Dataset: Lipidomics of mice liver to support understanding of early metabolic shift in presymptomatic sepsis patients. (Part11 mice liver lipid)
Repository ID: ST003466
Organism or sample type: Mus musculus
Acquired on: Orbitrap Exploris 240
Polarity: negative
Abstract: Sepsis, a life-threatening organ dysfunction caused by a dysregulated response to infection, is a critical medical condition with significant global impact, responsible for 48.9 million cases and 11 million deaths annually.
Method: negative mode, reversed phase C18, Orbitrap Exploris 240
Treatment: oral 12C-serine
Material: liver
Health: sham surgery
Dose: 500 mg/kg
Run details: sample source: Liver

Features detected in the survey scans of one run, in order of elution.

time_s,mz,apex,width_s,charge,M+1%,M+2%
852,803.196,2.0e5,4,-,-,-
852,1039.218,1.9e5,7,1,74,-
852,227.493,1.7e5,4,-,-,-
852,804.106,1.7e5,9,-,-,-
852,508.123,1.5e5,6,-,-,-
852,1473.128,1.4e5,9,1,109,-
852,463.114,1.3e5,5,-,-,-
853,927.678,6.1e5,5,1,52,-
853,446.906,5.6e5,36,-,-,-
853,445.085,4.9e5,3,1,28,-
853,201.071,4.0e5,5,-,-,-
853,1131.264,3.5e5,5,1,82,-
853,368.889,2.6e5,92,-,-,-
853,995.665,2.5e5,5,1,59,-
853,226.966,2.3e5,254,-,-,-
853,1427.117,2.2e5,14,-,-,-
853,671.100,1.6e5,6,-,-,-
854,1402.184,3.8e5,6,1,74,83
854,1130.264,3.1e5,5,-,-,-
854,1431.120,2.5e5,14,-,-,-
854,1420.242,1.9e5,6,1,99,-
854,462.117,1.5e5,6,-,-,-
854,1063.653,1.5e5,3,-,-,-
854,593.122,1.3e5,13,-,-,-
854,1412.213,3.7e5,7,-,-,-
854,1410.215,2.8e5,7,1,82,-
854,1129.265,2.4e5,6,-,-,-
854,1443.271,1.9e5,7,1,107,-
854,817.158,1.5e5,9,1,57,-
855,1244.244,2.3e5,7,1,75,49
856,685.543,2.2e5,3,-,-,-
856,1445.248,1.9e5,5,1,88,69
856,595.101,1.6e5,8,-,-,-
856,1320.262,1.3e5,10,-,-,-
856,1327.198,1.7e5,11,1,84,-
856,1242.238,1.5e5,7,-,-,-
856,1288.189,1.5e5,11,1,77,48
857,893.155,4.5e5,7,1,88,85
857,876.145,2.6e5,11,-,-,-
857,1243.242,2.4e5,8,-,-,-
